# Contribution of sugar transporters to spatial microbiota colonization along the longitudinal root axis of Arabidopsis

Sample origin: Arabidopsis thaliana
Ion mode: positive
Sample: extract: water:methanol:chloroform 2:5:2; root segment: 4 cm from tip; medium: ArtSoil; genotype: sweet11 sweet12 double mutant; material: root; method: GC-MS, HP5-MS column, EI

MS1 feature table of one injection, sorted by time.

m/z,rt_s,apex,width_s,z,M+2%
132.0,1329,7.2e3,2,-,-
311.0,1329,6.7e3,3,1,-
561.2,1329,6.4e3,2,-,-
519.0,1329,5.9e3,2,1,-
324.0,1329,5.5e3,2,-,-
189.0,1329,5.4e3,3,-,-
565.2,1329,5.3e3,2,1,21
237.0,1329,4.8e3,2,1,-
547.1,1329,4.8e3,2,-,-
517.1,1329,3.5e3,2,-,-
551.1,1329,3.5e3,2,1,-
521.0,1329,3.4e3,2,1,-
593.0,1329,3.3e3,2,1,-
548.1,1329,3.1e3,2,-,-
264.0,1329,3.1e3,2,-,-
118.0,1329,3.0e3,3,-,-
367.0,1329,2.9e3,2,-,-
125.0,1329,2.9e3,9,-,-
471.0,1329,2.2e3,2,-,-
518.0,1329,2.2e3,2,-,-
175.9,1329,2.0e3,3,-,-
116.0,1329,2.0e3,4,-,-
473.0,1330,1.7e4,2,-,-
477.0,1330,1.4e4,2,1,15
155.0,1330,4.0e3,3,-,-
211.0,1330,3.9e3,3,1,-
190.0,1330,1.9e3,4,-,-
550.1,1330,4.6e3,2,-,-
411.1,1330,2.0e3,2,-,-
271.0,1330,2.7e3,4,1,-
361.2,1331,1.1e4,2,1,19
169.0,1331,4.3e3,2,-,-
315.0,1331,4.1e3,2,1,24
230.0,1331,2.6e3,2,-,-
243.1,1331,2.4e3,3,-,-
97.0,1332,4.2e3,32,-,-
95.1,1336,2.5e3,65,-,-
109.0,1337,2.1e3,23,-,-
83.1,1348,2.5e3,3,-,-
369.1,1353,1.2e4,2,1,27
134.0,1360,4.3e3,3,-,-
190.0,1360,1.9e3,2,-,-
119.0,1360,6.8e3,3,-,-
271.0,1365,1.9e3,3,-,-
361.1,1365,3.7e3,2,1,21
264.0,1365,1.9e3,2,-,-
169.0,1365,2.2e3,3,-,-
130.0,1366,1.7e3,4,-,-
97.0,1372,4.2e3,35,-,-
117.0,1372,1.2e4,3,-,-
225.1,1373,7.7e3,3,1,-
132.0,1373,6.8e3,3,-,-
547.1,1373,4.1e3,3,1,-
237.0,1373,4.0e3,3,-,-
312.9,1373,3.4e3,3,-,-
151.0,1373,2.7e3,4,-,-
89.0,1373,2.5e3,4,-,-
566.1,1373,2.4e3,2,1,14
175.9,1373,2.0e3,5,-,-
235.1,1373,1.2e4,3,1,-
323.0,1373,1.2e4,3,1,-
192.0,1373,1.2e4,3,-,-
463.0,1373,1.1e4,3,1,14
177.0,1373,9.4e3,4,-,-
299.1,1373,8.0e3,3,1,10
537.0,1373,7.0e3,3,-,-
383.0,1373,6.9e3,3,-,-
203.0,1373,5.9e3,3,-,-
595.0,1373,4.8e3,2,1,-
179.0,1373,4.4e3,4,-,-
277.0,1373,3.0e3,3,-,-
521.0,1373,2.6e3,3,1,25
163.9,1373,2.4e3,3,-,-
271.0,1373,2.1e3,3,1,-
190.0,1373,2.0e3,2,-,-
579.2,1373,1.4e4,3,1,22
251.0,1373,1.3e4,3,1,-
477.0,1373,1.2e4,3,1,18
285.0,1373,1.2e4,3,1,6
427.1,1373,1.2e4,3,-,-
533.1,1373,9.8e3,3,-,-
163.0,1373,8.9e3,4,-,-
87.0,1373,8.3e3,3,-,-
445.1,1373,7.7e3,3,1,25
474.1,1373,7.7e3,3,-,-
387.0,1373,7.2e3,3,1,26
345.0,1373,7.0e3,3,-,-
161.0,1373,6.6e3,3,-,-
293.1,1373,6.2e3,3,-,-
263.0,1373,5.8e3,3,-,-
405.0,1373,5.7e3,4,-,-
311.0,1373,5.7e3,3,1,-
561.2,1373,5.4e3,3,-,-
189.0,1373,4.4e3,4,-,-
126.0,1373,3.7e3,6,-,-
155.0,1373,3.6e3,4,-,-
309.0,1373,3.5e3,3,-,-
517.1,1373,3.5e3,3,1,-
562.2,1373,3.4e3,2,-,-
337.0,1373,3.3e3,3,-,-
551.1,1373,3.0e3,3,1,-
118.0,1373,2.5e3,3,-,-
264.0,1373,2.4e3,3,-,-
471.0,1373,2.2e3,2,1,-
531.1,1373,2.2e3,2,-,-
88.0,1373,2.0e3,3,-,-
411.0,1373,1.7e3,3,-,-
466.0,1373,1.7e3,3,-,-
385.0,1373,1.5e4,3,1,-
473.1,1373,1.4e4,3,-,-
563.2,1373,1.3e4,3,1,-
491.1,1373,1.3e4,3,1,-
249.0,1373,1.2e4,3,1,-
444.1,1373,9.5e3,3,-,-
397.0,1373,6.5e3,3,1,-
534.1,1373,6.2e3,2,-,-
457.0,1373,4.6e3,3,-,-
519.0,1373,4.6e3,3,1,-
211.0,1373,3.9e3,4,1,16
156.0,1373,3.0e3,10,-,-
125.1,1373,2.9e3,9,-,-
178.0,1373,2.9e3,6,-,-
162.0,1373,2.8e3,3,-,-
593.0,1373,2.8e3,3,1,-
367.1,1373,2.4e3,2,-,-
154.0,1373,2.0e3,8,-,-
310.0,1373,1.7e3,2,-,-
549.1,1373,7.4e3,3,1,-
384.0,1373,3.0e3,2,-,-
501.1,1373,2.9e3,3,-,-
538.0,1373,2.6e3,3,1,26
458.0,1373,2.4e3,3,-,-
116.0,1373,1.8e3,5,-,-
565.1,1374,5.1e3,3,-,-
406.0,1374,1.8e3,8,-,-
297.1,1383,7.3e3,2,1,-
297.1,1392,2.9e3,2,-,-
232.0,1393,2.1e3,2,-,-
107.0,1399,3.0e3,3,-,-
261.2,1399,1.7e3,2,-,-
161.0,1399,3.1e3,3,-,-
143.0,1399,2.5e3,3,-,-
158.0,1399,1.7e3,4,-,-
129.0,1399,9.4e3,3,-,-
157.0,1399,1.8e3,4,-,-
343.3,1399,8.9e3,3,1,11
382.3,1399,7.9e3,2,1,-
121.1,1399,3.9e3,3,-,-
109.1,1399,3.2e3,3,-,-
120.0,1399,1.8e3,3,-,-
367.3,1400,3.7e3,2,-,-
472.4,1400,3.6e3,2,1,-
159.0,1400,3.6e3,3,-,-
145.0,1400,3.3e3,3,-,-
130.0,1400,2.3e3,3,-,-
160.0,1400,2.3e3,2,-,-
93.0,1400,2.3e3,3,-,-
203.0,1400,2.1e3,3,-,-
213.1,1400,1.7e3,2,-,-
257.1,1400,4.4e3,3,-,-
361.1,1400,2.8e3,6,-,-
169.0,1400,2.0e3,3,-,-
258.1,1400,3.7e3,2,-,-
232.1,1400,3.5e3,2,-,-
243.1,1400,2.0e3,2,-,-
295.1,1403,1.2e4,2,1,22
369.1,1403,7.9e3,2,1,26
204.1,1403,6.2e3,8,-,-
318.1,1404,1.8e3,8,-,-
239.1,1405,2.3e3,5,-,-
105.0,1411,3.6e3,3,-,-
129.0,1411,9.4e3,2,-,-
81.1,1411,6.3e3,3,-,-
107.0,1411,3.8e3,2,-,-
121.0,1411,3.3e3,3,-,-
161.0,1411,3.2e3,4,-,-
139.1,1411,3.0e3,2,-,-
109.1,1411,3.0e3,3,-,-
158.0,1411,2.4e3,2,-,-
155.0,1411,1.9e3,3,-,-
83.1,1411,1.3e4,2,1,-
255.1,1411,1.0e4,2,1,21
394.3,1411,6.8e3,2,1,10
145.1,1411,4.9e3,2,-,-
95.0,1411,4.2e3,3,-,-
213.1,1411,3.0e3,2,-,-
351.3,1411,2.9e3,2,1,24
93.0,1411,2.9e3,3,-,-
130.0,1411,2.3e3,3,-,-
215.1,1411,2.2e3,3,-,-
120.0,1411,2.2e3,3,-,-
173.1,1411,2.1e3,2,-,-
271.1,1411,2.0e3,3,-,-
484.4,1411,6.1e3,2,1,15
159.1,1411,5.4e3,2,-,-
143.0,1411,2.7e3,3,-,-
379.3,1411,2.7e3,2,-,-
123.0,1411,2.4e3,4,-,-
82.0,1411,1.8e3,10,-,-
354.2,1411,1.8e3,2,-,-
67.0,1411,2.7e3,3,-,-
157.0,1411,2.0e3,3,-,-
232.0,1420,2.2e3,2,-,-
169.0,1420,2.2e3,3,-,-
362.1,1420,1.7e3,2,-,-
393.2,1420,6.1e3,2,-,-
450.2,1420,4.2e3,2,1,25
361.1,1420,4.1e3,2,-,-
321.1,1420,3.4e3,2,1,-
243.0,1420,1.8e3,3,-,-
394.1,1421,2.7e3,2,1,20
271.0,1421,2.2e3,5,-,-
89.0,1422,2.1e3,6,-,-
210.0,1422,8.3e3,4,-,-
163.9,1422,1.9e3,5,-,-
193.0,1422,1.7e4,4,1,-
251.0,1422,1.0e4,3,1,-
117.0,1422,9.3e3,4,-,-
285.0,1422,8.7e3,3,-,-
323.0,1422,8.6e3,3,1,-
460.0,1422,7.6e3,3,-,-
163.0,1422,6.5e3,5,-,-
345.0,1422,5.3e3,3,-,-
132.0,1422,5.0e3,3,-,-
293.1,1422,4.8e3,3,-,-
203.0,1422,4.1e3,4,-,-
189.0,1422,3.9e3,4,-,-
551.1,1422,2.3e3,3,-,-
118.0,1422,2.3e3,4,-,-
277.0,1422,2.1e3,3,-,-
531.0,1422,1.7e3,3,-,-
473.1,1422,1.1e4,3,1,-
225.0,1422,6.8e3,3,1,-
87.0,1422,6.5e3,4,-,-
386.9,1422,5.0e3,3,-,-
565.1,1422,3.9e3,3,1,-
155.0,1422,3.5e3,4,-,-
156.0,1422,3.3e3,10,-,-
126.0,1422,3.2e3,5,-,-
309.0,1422,3.0e3,3,-,-
312.9,1422,2.5e3,4,-,-
446.1,1422,2.5e3,3,-,-
521.0,1422,1.8e3,3,1,-
471.0,1422,1.7e3,3,-,-
219.1,1423,1.6e4,3,-,-
459.0,1423,1.5e4,3,-,-
535.0,1423,1.5e4,3,1,-
487.1,1423,1.3e4,3,1,-
579.2,1423,1.1e4,3,1,21
491.1,1423,1.0e4,3,1,17
384.9,1423,9.9e3,3,1,-
477.0,1423,9.6e3,3,1,21
249.0,1423,9.5e3,4,-,-
299.0,1423,6.0e3,3,1,-
537.0,1423,5.5e3,3,1,15
161.0,1423,5.5e3,4,-,-
397.0,1423,4.8e3,3,-,-
561.2,1423,4.6e3,3,1,-
310.9,1423,4.3e3,4,1,-
263.0,1423,4.2e3,3,-,-
457.0,1423,3.5e3,3,-,-
547.1,1423,3.4e3,3,1,-
250.0,1423,3.0e3,4,-,-
337.0,1423,2.8e3,3,-,-
501.1,1423,2.6e3,3,-,-
236.1,1423,2.5e3,3,-,-
162.0,1423,2.4e3,3,-,-
340.1,1423,1.7e4,3,-,-
443.2,1423,1.6e4,3,1,-
414.1,1423,1.2e4,3,-,-
427.1,1423,9.4e3,3,-,-
563.2,1423,8.7e3,3,1,-
463.0,1423,8.5e3,3,1,15
235.1,1423,8.2e3,3,-,-
533.1,1423,8.0e3,3,1,-
549.1,1423,6.4e3,3,1,-
383.0,1423,5.1e3,3,-,-
519.0,1423,3.5e3,3,1,-
211.0,1423,3.1e3,4,-,-
237.0,1423,3.0e3,3,-,-
398.0,1423,2.7e3,3,-,-
517.1,1423,2.4e3,3,-,-
367.1,1423,2.2e3,3,-,-
593.1,1423,2.2e3,3,-,-
458.0,1423,2.0e3,3,-,-
445.1,1423,5.6e3,3,-,-
595.0,1423,3.2e3,3,1,-
383.9,1423,2.4e3,3,-,-
179.0,1423,4.0e3,6,-,-
178.0,1423,3.0e3,6,-,-
171.1,1435,3.6e3,3,-,-
150.1,1435,2.4e3,3,-,-
200.1,1435,2.2e3,2,-,-
367.3,1435,1.7e3,2,-,-
166.0,1435,1.7e3,3,-,-
69.1,1435,1.2e4,3,-,-
160.1,1435,1.1e4,2,-,-
85.1,1435,1.0e4,2,1,-
213.1,1435,9.6e3,2,-,-
120.1,1435,9.4e3,2,-,-
111.1,1435,8.7e3,3,1,26
83.1,1435,6.6e3,3,-,-
215.1,1435,5.7e3,2,-,-
157.1,1435,5.5e3,3,-,-
162.1,1435,4.5e3,2,-,-
132.0,1435,4.5e3,2,-,-
122.1,1435,3.7e3,2,-,-
115.0,1435,3.5e3,4,-,-
136.1,1435,3.5e3,3,-,-
245.2,1435,3.4e3,2,-,-
169.0,1435,3.2e3,3,-,-
274.2,1435,3.1e3,2,-,-
172.0,1435,2.2e3,3,-,-
183.1,1435,2.0e3,3,-,-
216.1,1435,2.0e3,2,-,-
176.0,1435,1.9e3,5,-,-
107.1,1435,1.7e4,2,-,-
81.1,1435,1.5e4,2,-,-
135.1,1435,1.5e4,3,-,-
159.1,1435,1.5e4,2,-,-
161.1,1435,1.5e4,2,-,-
105.1,1435,1.4e4,2,-,-
109.1,1435,1.3e4,2,-,-
93.1,1435,1.0e4,2,-,-
71.1,1435,1.0e4,3,-,-
143.1,1435,1.0e4,2,-,-
91.0,1435,9.5e3,3,-,-
173.1,1435,9.0e3,2,-,-
471.4,1435,7.4e3,2,1,13
146.1,1435,6.8e3,2,-,-
155.1,1435,6.8e3,3,-,-
123.1,1435,6.7e3,2,-,-
117.1,1435,6.6e3,3,-,-
67.0,1435,6.4e3,3,-,-
175.1,1435,6.1e3,2,-,-
201.1,1435,4.9e3,2,-,-
137.1,1435,4.9e3,2,-,-
303.3,1435,4.8e3,2,1,-
199.1,1435,4.6e3,2,-,-
108.1,1435,4.5e3,2,-,-
165.1,1435,4.4e3,5,-,-
151.1,1435,4.3e3,3,-,-
106.1,1435,4.3e3,3,-,-
158.0,1435,4.3e3,3,-,-
247.2,1435,4.2e3,2,1,-
259.2,1435,3.8e3,2,1,-
354.3,1435,3.8e3,1,-,-
197.0,1435,3.6e3,3,-,-
99.1,1435,3.6e3,2,-,-
229.1,1435,3.5e3,2,-,-
174.1,1435,3.4e3,2,-,-
94.0,1435,3.2e3,2,-,-
110.0,1435,3.1e3,2,-,-
287.2,1435,3.0e3,2,-,-
302.2,1435,3.0e3,2,-,-
164.0,1435,2.8e3,3,-,-
118.0,1435,2.8e3,2,-,-
196.1,1435,2.8e3,3,-,-
82.0,1435,2.7e3,3,-,-
368.3,1435,2.7e3,2,-,-
231.1,1435,2.7e3,3,-,-
241.1,1435,2.5e3,2,-,-
139.1,1435,2.4e3,3,-,-
92.0,1435,2.3e3,3,-,-
233.2,1435,2.2e3,3,-,-
101.0,1435,2.2e3,3,-,-
288.2,1435,2.0e3,2,-,-
116.0,1435,2.0e3,3,-,-
163.1,1435,1.2e4,2,-,-
275.3,1435,1.2e4,2,1,7
217.1,1435,1.2e4,4,-,-
97.1,1435,9.3e3,3,-,-
203.1,1435,6.8e3,3,-,-
189.1,1435,5.4e3,3,-,-
125.1,1435,4.8e3,3,-,-
261.2,1435,4.0e3,2,1,-
144.1,1435,3.8e3,2,-,-
185.1,1435,3.8e3,2,-,-
187.1,1435,3.7e3,2,-,-
214.2,1435,3.2e3,2,-,-
227.1,1435,3.1e3,2,-,-
273.2,1435,2.8e3,2,-,-
228.1,1435,2.7e3,2,-,-
219.1,1435,2.6e3,3,-,-
235.1,1435,2.6e3,3,-,-
128.1,1435,2.3e3,2,-,-
395.4,1435,2.2e3,2,-,-
234.1,1435,2.0e3,2,-,-
330.1,1435,1.8e3,3,-,-
153.1,1435,1.7e3,3,-,-
186.0,1435,1.7e3,2,-,-
182.0,1435,1.7e3,2,-,-
134.0,1436,5.0e3,3,-,-
218.1,1436,3.3e3,4,-,-
181.1,1436,2.6e3,3,-,-
141.0,1436,2.6e3,3,-,-
80.0,1436,2.0e3,4,-,-
142.0,1436,2.0e3,2,-,-
70.0,1436,1.9e3,5,-,-
295.1,1462,8.4e3,3,-,-
